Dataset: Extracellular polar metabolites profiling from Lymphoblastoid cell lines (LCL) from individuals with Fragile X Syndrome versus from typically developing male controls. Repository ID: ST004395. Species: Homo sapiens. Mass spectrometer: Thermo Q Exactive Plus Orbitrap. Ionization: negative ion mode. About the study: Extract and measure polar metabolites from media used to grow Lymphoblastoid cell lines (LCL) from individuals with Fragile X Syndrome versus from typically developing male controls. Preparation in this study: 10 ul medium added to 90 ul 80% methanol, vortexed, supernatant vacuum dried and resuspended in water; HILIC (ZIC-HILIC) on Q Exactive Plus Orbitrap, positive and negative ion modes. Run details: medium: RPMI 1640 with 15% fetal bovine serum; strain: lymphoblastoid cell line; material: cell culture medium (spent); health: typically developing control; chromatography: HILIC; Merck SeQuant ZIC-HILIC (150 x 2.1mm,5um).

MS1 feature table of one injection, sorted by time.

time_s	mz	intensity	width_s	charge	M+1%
658	172.062	2.7e5	6	-	-
658	187.062	2.6e5	7	-	-
658	160.051	2.6e5	18	-	-
658	173.046	2.5e5	6	-	-
658	144.056	2.4e5	19	-	-
658	108.019	2.2e5	6	-	-
658	198.078	2.2e5	6	-	-
658	146.035	2.1e5	7	-	-
658	119.024	2.0e5	20	-	-
658	190.073	1.8e5	6	-	-
658	146.071	1.8e5	20	-	-
658	201.077	1.8e5	6	-	-
658	173.082	1.8e5	7	-	-
658	214.073	1.7e5	6	-	-
658	213.089	1.6e5	6	-	-
658	210.078	1.6e5	6	-	-
658	158.046	1.5e5	19	-	-
658	225.089	1.5e5	3	-	-
658	159.030	1.5e5	6	-	-
658	174.066	1.5e5	6	-	-
658	183.067	1.4e5	19	-	-
658	228.089	1.4e5	3	-	-
658	211.073	1.4e5	6	-	-
658	135.055	1.4e5	28	-	-
658	185.082	1.3e5	47	-	-
658	147.030	1.3e5	6	-	-
658	188.057	1.3e5	12	-	-
658	196.062	1.3e5	13	-	-
658	200.057	1.3e5	7	-	-
658	199.062	1.3e5	6	-	-
658	212.093	1.3e5	6	-	-
658	161.082	1.2e5	6	-	-
658	89.013	1.2e5	7	-	-
658	178.061	1.2e5	6	-	-
658	155.035	1.2e5	6	-	-
658	120.019	1.2e5	6	-	-
658	138.066	1.2e5	13	-	-
658	135.019	1.1e5	4	-	-
658	169.051	1.1e5	6	-	-
658	174.078	1.1e5	6	-	-
